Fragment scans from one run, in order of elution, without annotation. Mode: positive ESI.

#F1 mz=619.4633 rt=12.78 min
80.9459	14
103.0371	12
172.9561	11
186.9895	10
216.9179	9
226.2567	11
264.2730	14
264.7062	13
283.2656	12
295.2200	12
309.2785	10
330.1951	12
340.3542	11
352.3145	13
365.2674	10
372.2188	9
381.3874	10
385.1118	11
402.9950	11
431.0016	9
458.3302	11
559.5322	13
560.4998	100
560.5624	14
561.1509	11
561.5000	52
566.6742	9
573.3663	9
575.4961	11
594.8998	8
600.5230	14
615.5719	11
616.6476	10
616.6970	13
617.3623	8
617.4779	11

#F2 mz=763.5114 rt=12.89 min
49.9365	12
89.0478	17
97.0738	13
101.0671	100
101.0889	14
102.0727	11
129.1037	13
141.0884	12
141.1214	13
149.0757	11
158.9704	14
164.0018	17
174.1446	11
184.0701	52
195.0045	13
226.9514	23
265.2458	12
327.2243	11
338.2622	12
418.7852	12
441.2419	14
467.3614	12
485.0822	12
490.3416	13
496.3600	13
560.6057	12
591.4973	11
631.5326	13
636.4897	12
703.6593	11
723.4877	18
734.8572	14
761.4886	18
761.5771	14
761.6155	14
763.5081	18

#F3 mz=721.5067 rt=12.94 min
97.0973	13
107.9702	16
109.0969	11
125.1259	10
179.1814	13
184.0743	18
203.1271	10
216.9229	12
222.1166	17
233.1776	10
239.2342	10
292.2968	10
308.2867	14
327.2363	10
339.2894	10
340.2848	11
400.4055	11
489.5030	12
494.6714	11
517.5455	12
542.4901	22
546.3551	10
551.3174	10
577.5165	54
578.5195	38
580.5867	13
586.5175	14
605.5435	10
625.5132	11
666.4795	10
667.4894	10
677.0093	10
685.4348	100
718.6647	11
719.5694	11
719.6584	9

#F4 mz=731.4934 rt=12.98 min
80.9419	6
85.0969	6
87.0417	10
133.0848	6
138.1360	6
145.0859	6
175.1327	7
184.0728	7
203.1395	9
215.1294	8
259.2104	8
297.1938	7
319.2227	6
337.2033	5
366.3772	6
372.4446	6
446.0411	7
533.6365	6
551.3577	9
584.6017	5
589.5194	10
601.4969	6
663.4485	6
667.5253	7
673.1340	6
674.9043	6
685.4255	8
686.4357	100
687.4398	91
688.4437	32
689.4450	6
689.4893	6
726.4864	6
727.9706	6
729.4364	6
729.5040	8

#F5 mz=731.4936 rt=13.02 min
87.0392	4
89.0595	6
131.1043	3
155.1791	4
175.1279	4
183.2088	4
184.0706	7
235.1613	4
249.1299	4
257.2433	4
258.1177	4
363.2761	4
393.3209	4
450.2972	4
495.2627	5
560.4937	10
561.2790	3
563.2777	5
578.5771	4
589.5126	8
590.5256	4
591.5032	4
613.4982	3
663.4435	4
667.5243	8
685.4342	9
685.8994	4
686.1494	4
686.3602	4
686.4407	100
687.4414	74
687.5801	8
688.4424	22
688.7555	3
689.4633	9
728.6227	3

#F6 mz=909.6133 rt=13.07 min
118.0917	13
124.0831	43
125.0847	16
164.0108	15
190.9001	13
203.1287	13
206.1346	13
226.9453	12
242.2800	26
243.2837	13
244.1312	16
244.2273	13
245.0924	14
246.1409	27
247.1649	100
248.1687	29
249.1272	15
249.1543	16
264.0698	14
348.1742	14
418.9823	14
429.0811	13
575.5016	26
576.5179	16
593.5002	14
604.4958	17
611.5300	17
651.4398	12
685.4476	28
774.5328	14
788.4874	13
838.6575	17
850.6738	23
851.6754	20
867.0222	12
905.7390	13

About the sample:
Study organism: Homo sapiens
Mass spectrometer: maXis
Preparation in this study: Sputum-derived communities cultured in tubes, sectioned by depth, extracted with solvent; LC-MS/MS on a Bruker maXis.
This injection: material: sputum culture section
Study: 3D WinCF Tubes
Accession: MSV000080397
